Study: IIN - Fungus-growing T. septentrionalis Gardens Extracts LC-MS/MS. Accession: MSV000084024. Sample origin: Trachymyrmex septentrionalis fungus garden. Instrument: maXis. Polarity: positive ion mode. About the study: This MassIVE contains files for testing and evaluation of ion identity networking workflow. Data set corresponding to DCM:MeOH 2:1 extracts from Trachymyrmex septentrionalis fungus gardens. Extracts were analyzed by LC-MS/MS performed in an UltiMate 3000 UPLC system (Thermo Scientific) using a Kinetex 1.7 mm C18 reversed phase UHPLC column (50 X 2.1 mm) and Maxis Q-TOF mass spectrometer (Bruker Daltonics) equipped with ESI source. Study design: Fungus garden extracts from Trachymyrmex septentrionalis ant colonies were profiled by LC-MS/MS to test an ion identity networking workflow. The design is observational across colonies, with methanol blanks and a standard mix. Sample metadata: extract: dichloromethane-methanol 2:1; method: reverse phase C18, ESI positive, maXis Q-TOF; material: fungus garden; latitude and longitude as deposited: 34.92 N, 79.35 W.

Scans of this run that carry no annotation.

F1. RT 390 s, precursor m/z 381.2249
107.051 77
111.081 25
117.068 100
161.134 27
167.997 54
171.054 24
203.065 24
229.100 58
233.097 24
272.146 26
273.150 38
331.305 45
379.217 75
381.228 93

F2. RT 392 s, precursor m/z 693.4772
123.084 4
145.104 3
153.059 4
164.073 3
184.075 8
231.083 3
256.179 3
290.160 4
381.220 4
415.238 3
691.346 4
691.384 3
691.412 4
693.474 100

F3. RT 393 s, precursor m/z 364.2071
117.071 17
129.072 3
142.070 3
156.079 6
217.093 2
218.094 3
232.114 6
233.122 13
234.123 4
244.117 3
247.126 3
272.141 14
362.190 9
364.206 100

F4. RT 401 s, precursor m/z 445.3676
109.102 65
133.104 52
145.104 74
147.117 60
157.106 68
163.107 64
163.150 71
188.150 56
251.182 67
253.196 53
409.353 84
427.344 78
428.351 71
443.336 100

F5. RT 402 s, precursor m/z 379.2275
117.072 16
119.093 18
131.083 29
147.043 87
175.073 100
176.075 13
245.119 15
260.138 44
261.139 16
272.143 21
286.158 31
377.211 73
377.315 12
379.224 57

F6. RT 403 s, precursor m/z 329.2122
145.064 4
171.079 15
171.113 4
187.114 100
188.115 11
199.111 9
209.136 6
213.132 24
214.129 4
227.146 6
269.192 13
270.174 5
327.218 5
329.209 8

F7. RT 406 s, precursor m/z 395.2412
133.095 13
149.033 15
154.937 13
163.074 14
183.099 17
205.112 13
213.123 15
216.079 13
243.113 20
316.009 28
339.170 23
351.181 13
357.242 14
395.242 100

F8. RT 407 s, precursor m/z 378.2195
106.073 18
129.067 14
133.104 41
142.062 14
230.097 17
231.111 14
243.111 15
245.117 13
258.132 13
264.119 12
272.132 100
273.139 31
376.214 17
376.245 20

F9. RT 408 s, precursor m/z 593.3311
117.075 10
119.086 6
121.072 7
153.089 6
192.014 7
203.093 8
225.087 6
247.109 6
262.113 6
293.205 6
317.162 7
344.171 6
591.390 10
593.328 100

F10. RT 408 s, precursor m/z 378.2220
117.072 9
133.106 5
142.066 6
143.075 9
156.072 6
217.100 5
230.100 17
232.085 5
243.105 16
245.107 5
272.142 46
273.143 14
376.213 7
378.220 100

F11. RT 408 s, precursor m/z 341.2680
117.072 14
129.080 13
131.092 16
160.164 11
171.114 11
204.111 11
232.106 10
255.215 18
258.186 33
259.196 15
265.163 17
282.316 15
317.186 11
341.267 100

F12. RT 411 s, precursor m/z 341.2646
117.069 64
121.102 72
129.069 82
133.112 71
135.118 64
177.173 80
183.123 88
191.147 100
194.109 61
215.046 66
222.760 60
256.264 74
265.169 90
275.072 72

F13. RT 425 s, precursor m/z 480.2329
107.049 4
117.069 17
235.101 4
243.105 6
244.113 74
245.115 22
256.109 15
257.119 10
258.125 7
350.151 13
351.164 8
364.167 8
478.254 5
480.234 100

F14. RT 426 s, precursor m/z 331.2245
119.088 100
120.085 18
131.085 17
145.095 44
147.115 27
157.106 19
182.803 18
199.144 18
209.086 17
211.108 17
253.100 22
268.275 20
277.099 32
288.166 20

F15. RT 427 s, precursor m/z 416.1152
117.070 45
118.077 12
125.012 5
135.126 7
145.097 8
163.140 4
167.996 100
169.001 10
169.988 5
171.001 4
184.068 7
243.176 5
245.101 4
273.154 4

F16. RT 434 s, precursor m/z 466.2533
105.068 8
117.071 5
132.093 2
171.088 2
219.102 2
230.107 4
243.105 2
244.111 19
245.120 7
246.127 9
301.185 2
362.179 2
436.470 2
466.253 100

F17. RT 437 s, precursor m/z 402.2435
117.071 29
119.088 100
131.084 28
149.098 16
158.113 20
160.105 20
171.125 16
203.183 16
223.131 16
235.145 17
254.147 16
279.191 23
284.173 25
400.323 19

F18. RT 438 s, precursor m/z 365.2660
105.070 5
117.069 6
131.049 11
131.089 3
141.124 4
216.090 10
220.123 4
231.099 78
232.103 15
233.139 3
246.124 66
247.130 29
363.160 4
365.268 100

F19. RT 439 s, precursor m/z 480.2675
109.100 2
119.086 5
230.099 2
231.102 2
244.112 30
245.116 8
246.125 3
247.134 2
258.132 3
362.191 5
363.188 2
383.337 3
478.254 46
480.269 100

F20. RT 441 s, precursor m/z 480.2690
117.072 6
130.067 3
147.120 2
153.094 5
159.119 2
171.124 2
215.185 2
229.105 3
230.100 2
244.112 24
245.120 4
478.248 24
478.323 2
480.267 100

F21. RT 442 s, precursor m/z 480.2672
117.071 22
119.086 9
230.097 15
244.111 49
245.118 26
246.128 10
247.082 5
256.117 6
257.113 7
258.125 8
350.155 7
364.170 6
478.254 83
480.267 100

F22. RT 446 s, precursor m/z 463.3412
117.070 58
121.099 48
131.090 50
145.098 63
171.123 54
179.109 52
185.133 45
235.165 51
259.170 49
325.289 44
357.314 50
399.330 100
460.308 74
461.314 77

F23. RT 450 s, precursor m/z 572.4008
117.071 33
175.121 27
201.166 25
223.095 23
224.054 22
233.173 32
268.120 24
331.210 33
389.251 100
447.294 24
505.333 67
545.374 30
563.380 24
570.382 25

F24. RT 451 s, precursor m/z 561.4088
95.038 20
95.088 35
101.061 37
105.077 21
111.045 17
138.110 23
157.126 28
175.135 35
257.132 18
383.220 19
406.138 18
559.333 21
559.423 100
561.410 22

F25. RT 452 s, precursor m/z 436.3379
119.088 11
123.119 16
133.103 24
135.116 14
153.057 10
157.104 10
159.114 9
163.147 13
191.175 8
203.180 31
213.155 9
259.244 9
374.248 13
436.344 100

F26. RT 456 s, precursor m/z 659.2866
117.071 4
119.087 3
171.121 3
184.079 4
222.064 4
265.189 3
527.374 3
579.285 3
582.245 4
583.247 4
628.391 3
657.424 9
657.486 5
659.288 100

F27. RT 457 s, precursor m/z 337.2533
113.109 24
155.081 24
161.091 24
167.086 21
169.066 18
183.082 27
184.084 51
206.150 21
208.128 28
210.108 27
222.143 51
225.131 100
237.162 64
256.263 33

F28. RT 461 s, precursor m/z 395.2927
113.001 13
117.072 10
131.086 10
133.099 14
149.133 9
155.018 11
198.129 8
213.161 14
223.149 16
257.753 11
277.222 9
312.197 9
371.267 9
395.292 100

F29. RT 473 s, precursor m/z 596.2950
95.089 6
107.050 7
117.069 9
244.112 20
245.118 7
258.142 4
324.183 4
360.171 15
466.223 4
480.218 3
577.529 4
593.439 6
594.362 4
596.290 100

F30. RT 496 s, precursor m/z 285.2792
95.088 100
111.080 68
121.100 38
134.086 41
153.128 42
168.011 57
187.080 46
208.142 37
218.086 41
225.158 41
239.097 40
243.212 41
269.103 44
269.151 60

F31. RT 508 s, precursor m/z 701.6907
282.282 4
338.343 11
339.346 2
364.358 100
365.361 25
366.366 3

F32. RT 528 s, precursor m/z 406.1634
139.040 6
141.050 6
155.085 61
156.087 7
167.992 100
168.994 7
171.119 4
183.115 21
239.178 45
240.183 17
284.291 20
285.296 4
366.371 30
367.374 6

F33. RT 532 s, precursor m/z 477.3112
141.060 26
151.080 18
160.112 59
177.055 23
196.998 48
250.111 33
288.236 42
289.242 20
316.228 21
337.157 54
362.229 100
363.236 38
444.353 18
477.314 43

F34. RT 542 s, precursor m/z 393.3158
95.083 6
134.096 5
171.115 5
183.115 5
225.162 6
235.152 5
251.177 6
253.165 9
267.182 5
268.184 100
269.187 19
310.301 6
312.322 5
393.316 47

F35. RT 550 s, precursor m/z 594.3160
117.070 4
121.102 2
126.089 2
141.129 3
153.985 2
297.199 2
313.274 2
314.291 2
360.174 3
361.181 2
423.360 2
476.261 2
592.301 5
594.320 100

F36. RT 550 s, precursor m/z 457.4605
95.087 100
109.106 40
121.102 17
123.112 20
137.132 23
165.166 41
203.093 22
238.226 17
291.204 23
292.215 27
293.234 18
294.228 16
455.346 20
455.440 17

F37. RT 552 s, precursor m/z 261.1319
160.124 14
161.105 14
170.098 8
183.089 12
196.867 8
205.125 8
217.110 9
219.131 11
261.131 100

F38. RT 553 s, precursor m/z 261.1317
96.064 51
109.141 100
156.086 71
205.090 59
226.072 60
246.094 97

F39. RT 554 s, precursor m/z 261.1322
156.092 100
257.580 26

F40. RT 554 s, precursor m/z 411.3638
95.087 20
123.117 15
135.120 15
161.132 15
165.194 11
183.126 10
195.117 9
269.072 9
273.255 9
372.373 10
409.347 15
409.370 17
409.419 14
411.367 100

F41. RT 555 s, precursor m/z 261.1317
147.085 13
163.118 17
164.072 6
183.114 10
232.143 4
241.102 10
261.135 100

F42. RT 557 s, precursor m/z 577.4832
117.077 61
124.073 43
154.163 41
161.135 43
173.100 44
183.123 41
190.111 52
193.089 61
207.120 71
223.144 42
293.220 100
310.315 52
317.200 44
321.141 41

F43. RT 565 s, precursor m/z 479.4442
95.091 15
97.059 16
121.102 26
129.054 16
135.081 15
164.050 16
175.149 19
177.167 16
187.176 16
271.292 19
352.361 27
462.390 21
477.392 18
479.448 100

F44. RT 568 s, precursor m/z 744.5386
188.121 4
248.109 4
251.093 18
290.149 7
308.148 13
460.266 7
572.390 8
632.424 9
633.420 5
684.513 16
685.512 7
742.399 7
742.518 12
744.542 100

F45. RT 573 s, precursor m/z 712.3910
117.071 12
129.070 3
188.153 3
223.113 3
243.168 4
317.250 3
573.496 3
628.513 3
709.531 5
710.302 3
710.383 77
710.461 5
710.514 4
712.396 100

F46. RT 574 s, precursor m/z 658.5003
174.150 1
186.146 2
187.115 1
231.170 2
432.226 2
434.254 12
435.250 2
545.359 2
546.287 1
546.377 31
547.378 9
548.386 2
656.491 3
658.502 100

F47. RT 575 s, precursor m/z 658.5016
107.090 6
161.127 4
225.074 7
261.186 5
317.202 4
335.227 5
389.391 5
434.243 9
546.379 46
547.375 9
562.438 5
655.506 5
656.485 15
658.497 100

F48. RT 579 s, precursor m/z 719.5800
95.113 4
145.106 6
153.082 4
153.134 5
175.147 4
204.116 8
337.161 4
548.390 4
716.415 4
716.504 4
717.422 5
717.501 5
717.549 4
719.576 100

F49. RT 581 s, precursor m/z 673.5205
177.089 100
178.092 7
193.119 22
194.121 3
209.146 4
265.177 23
337.235 47
338.239 11
377.316 4
409.294 5
425.324 8
497.382 14
575.510 7
670.498 4

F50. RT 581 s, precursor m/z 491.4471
110.108 5
146.060 6
157.120 5
163.040 19
169.160 5
229.098 4
284.294 100
285.300 24
331.168 4
366.256 6
366.374 52
367.373 8
420.353 5
473.470 6

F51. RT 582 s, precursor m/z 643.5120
167.996 5
177.088 100
178.089 10
179.102 4
191.101 5
193.121 56
194.114 4
265.189 4
337.234 41
338.234 9
365.186 5
497.387 10
498.415 6
641.468 4

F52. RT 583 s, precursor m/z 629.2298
111.112 6
119.078 5
167.998 100
168.993 22
169.998 7
231.118 5
245.202 6
319.238 8
347.213 5
355.072 5
462.249 68
463.239 13
463.266 14
464.248 10

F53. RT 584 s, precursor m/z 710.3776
113.062 3
117.070 6
161.147 3
233.125 4
436.273 3
437.358 4
595.372 3
595.397 4
706.530 6
707.515 15
707.636 3
708.483 3
708.551 5
710.377 100

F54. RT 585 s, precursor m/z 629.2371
140.084 6
147.146 6
167.996 100
169.990 12
180.101 6
193.092 6
231.113 17
245.231 6
332.971 9
462.252 46
463.256 12
464.231 8
627.447 11
627.479 8

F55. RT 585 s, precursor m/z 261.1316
107.081 10
115.964 15
172.990 16
184.118 15
202.868 5
261.134 100

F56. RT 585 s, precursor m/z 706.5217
191.113 14
245.104 17
313.257 14
376.255 21
437.339 22
438.242 15
438.343 20
482.272 14
492.324 27
549.406 14
594.397 59
595.397 21
661.364 16
706.525 100

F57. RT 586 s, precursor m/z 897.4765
107.056 12
149.061 14
150.062 7
163.111 50
415.180 23
563.175 15
563.227 100
564.218 22
564.260 14
619.291 54
620.294 22
675.352 38
676.364 23
711.270 13

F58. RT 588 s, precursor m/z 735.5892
163.110 8
279.135 25
335.272 16
391.258 100
392.263 30
393.270 7
409.268 33
521.395 32
522.401 12
539.404 12
623.476 9
651.525 27
675.549 8
735.589 21

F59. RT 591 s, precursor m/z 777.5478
97.099 11
167.086 12
184.074 30
221.084 12
267.086 43
285.097 35
367.251 27
409.256 14
665.426 16
717.539 14
718.539 19
775.523 49
775.553 61
777.553 100

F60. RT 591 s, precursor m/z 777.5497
184.066 15
249.069 7
267.087 41
268.087 9
285.092 18
367.243 12
535.290 7
663.401 8
665.434 9
718.564 7
735.541 7
774.557 8
775.538 39
777.550 100

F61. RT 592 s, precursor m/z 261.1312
119.085 8
139.129 9
149.132 7
156.084 7
162.113 11
167.054 11
170.101 9
172.110 7
175.096 9
177.025 4
244.117 4
258.067 8
261.130 100

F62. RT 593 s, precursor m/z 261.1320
115.965 14
123.121 13
143.967 11
161.090 6
164.104 11
177.135 12
184.107 10
186.049 12
194.881 8
207.122 19
215.072 10
218.171 5
226.905 11
261.130 100

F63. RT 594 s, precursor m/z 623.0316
289.945 8
291.945 6
331.962 10
393.973 15
413.980 8
415.975 15
455.988 17
476.000 15
477.993 32
478.985 7
540.007 79
541.013 8
558.019 30
623.032 100

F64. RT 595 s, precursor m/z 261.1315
135.059 9
167.073 11
235.162 10
244.109 3
261.130 100

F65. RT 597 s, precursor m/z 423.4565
95.089 16
97.103 74
98.105 31
109.098 14
111.115 34
121.094 21
180.187 14
219.111 15
221.115 12
340.357 100
341.353 56
342.365 19
366.303 20
421.361 10

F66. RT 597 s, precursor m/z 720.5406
141.053 9
289.129 10
306.141 16
372.247 11
408.245 9
496.297 25
497.298 17
512.303 11
548.305 9
562.410 11
608.417 28
609.425 17
610.432 13
720.541 100

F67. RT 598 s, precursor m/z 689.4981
154.097 6
205.197 6
232.006 7
265.176 7
406.271 7
407.269 9
465.239 13
467.251 6
521.311 6
577.379 14
578.374 10
654.503 6
687.544 11
689.502 100

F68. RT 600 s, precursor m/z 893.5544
539.242 100
540.243 41
541.248 9
615.257 21
616.257 8
890.618 3
893.559 24

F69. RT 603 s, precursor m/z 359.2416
159.078 18
301.178 7
357.256 12
359.240 100

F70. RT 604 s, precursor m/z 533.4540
105.068 8
186.989 9
216.133 9
256.112 8
308.808 5
317.254 6
343.842 6
423.423 8
481.128 6
494.420 7
530.426 6
531.381 16
531.441 14
533.455 100

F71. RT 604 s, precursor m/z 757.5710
123.125 18
138.974 16
177.118 16
184.073 37
253.172 17
312.336 19
463.313 16
554.938 16
579.565 17
591.500 16
615.545 15
724.622 20
753.582 24
757.571 100

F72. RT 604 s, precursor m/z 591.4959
105.077 3
147.120 2
279.152 3
307.225 48
308.224 8
309.240 2
313.209 3
424.476 2
473.455 2
490.938 2
588.519 2
589.485 6
589.564 2
591.494 100

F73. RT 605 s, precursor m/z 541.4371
120.966 11
147.120 7
251.118 10
259.167 8
261.123 28
300.313 10
327.799 7
384.272 8
401.286 60
402.276 26
444.332 7
497.399 8
539.420 7
541.436 100

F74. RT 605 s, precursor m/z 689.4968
116.073 5
117.069 4
119.087 4
175.151 4
209.080 4
221.128 5
465.249 7
577.372 27
578.370 11
628.470 3
686.129 6
687.497 3
687.549 4
689.495 100

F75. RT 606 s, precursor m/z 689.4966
109.106 8
111.094 8
155.082 8
166.991 7
173.076 11
205.100 8
407.231 7
409.162 7
577.372 33
578.387 14
686.150 7
687.382 8
687.523 11
689.493 100

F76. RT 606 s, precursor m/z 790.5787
117.071 9
145.110 9
157.106 10
162.045 8
216.982 8
381.256 12
431.301 13
433.279 10
575.497 16
679.458 20
787.589 20
788.537 9
788.592 11
790.576 100

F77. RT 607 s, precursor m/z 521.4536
98.982 24
105.071 10
131.083 8
166.121 7
189.202 10
208.012 8
228.943 9
275.273 8
283.123 11
389.174 9
419.115 9
519.290 8
519.395 9
521.454 100

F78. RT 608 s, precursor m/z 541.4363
120.968 10
147.115 4
161.137 4
208.205 4
235.210 5
261.122 28
261.189 5
343.689 4
401.283 74
402.282 27
475.368 4
508.382 8
510.421 4
541.441 100

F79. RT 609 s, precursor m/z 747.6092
134.981 2
151.147 2
231.143 2
311.245 2
348.959 2
685.493 2
728.643 2
743.566 3
743.627 2
744.462 2
744.559 2
745.557 5
745.610 3
747.604 100

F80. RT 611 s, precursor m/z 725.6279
95.084 41
105.073 43
137.136 41
163.147 37
181.160 56
209.190 81
219.214 61
237.219 100
255.230 75
417.368 88
433.297 36
491.440 37
722.606 36
723.599 41

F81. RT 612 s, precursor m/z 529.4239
117.957 2
490.949 3
497.396 100
498.352 3
498.399 36
499.409 6
529.420 100

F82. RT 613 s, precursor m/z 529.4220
497.393 72
498.398 28
499.400 5
529.421 100

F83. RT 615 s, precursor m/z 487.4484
106.061 3
162.978 4
174.125 3
179.180 4
219.019 4
249.247 4
276.203 3
328.042 3
410.374 5
457.328 2
466.409 3
472.393 3
484.385 3
487.451 100

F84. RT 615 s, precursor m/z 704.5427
190.126 25
245.117 49
276.162 39
281.139 27
286.148 91
304.158 85
322.168 100
350.159 68
395.378 29
434.294 44
462.284 54
701.524 28
701.548 27
702.550 38

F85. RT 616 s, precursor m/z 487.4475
125.133 4
161.045 4
169.001 4
177.010 5
189.166 5
213.026 4
220.101 5
245.122 3
317.313 4
355.182 4
470.437 6
485.384 4
485.478 5
487.450 100

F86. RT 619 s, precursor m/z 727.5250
124.088 11
317.215 18
318.210 11
319.228 18
377.325 11
431.296 22
432.301 10
433.304 22
685.434 100
686.441 53
724.399 26
725.399 24
725.523 13
727.520 35

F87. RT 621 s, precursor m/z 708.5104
439.202 14
440.208 4
495.265 75
496.269 23
497.275 3
551.327 100
552.330 32
553.335 9
607.389 83
608.394 31
609.397 7
663.452 51
664.452 21
665.462 6

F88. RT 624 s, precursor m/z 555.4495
120.968 18
247.151 12
261.125 19
275.153 15
287.099 13
316.227 11
401.277 23
411.215 16
415.293 31
416.434 13
489.459 32
553.260 13
553.843 15
555.456 100

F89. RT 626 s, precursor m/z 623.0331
142.937 15
267.947 9
290.924 11
292.924 10
351.967 11
393.976 32
455.992 16
475.995 29
477.988 22
540.000 79
540.053 10
541.001 15
558.009 22
623.031 100

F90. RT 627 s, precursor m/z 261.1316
170.099 12
185.044 20
194.873 11
204.860 5
206.170 17
222.162 14
261.135 100

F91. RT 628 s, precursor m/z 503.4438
95.081 4
133.096 2
159.014 2
203.179 4
208.060 2
223.147 12
387.400 2
413.259 2
457.293 6
457.428 2
458.268 2
501.339 5
501.363 5
503.446 100
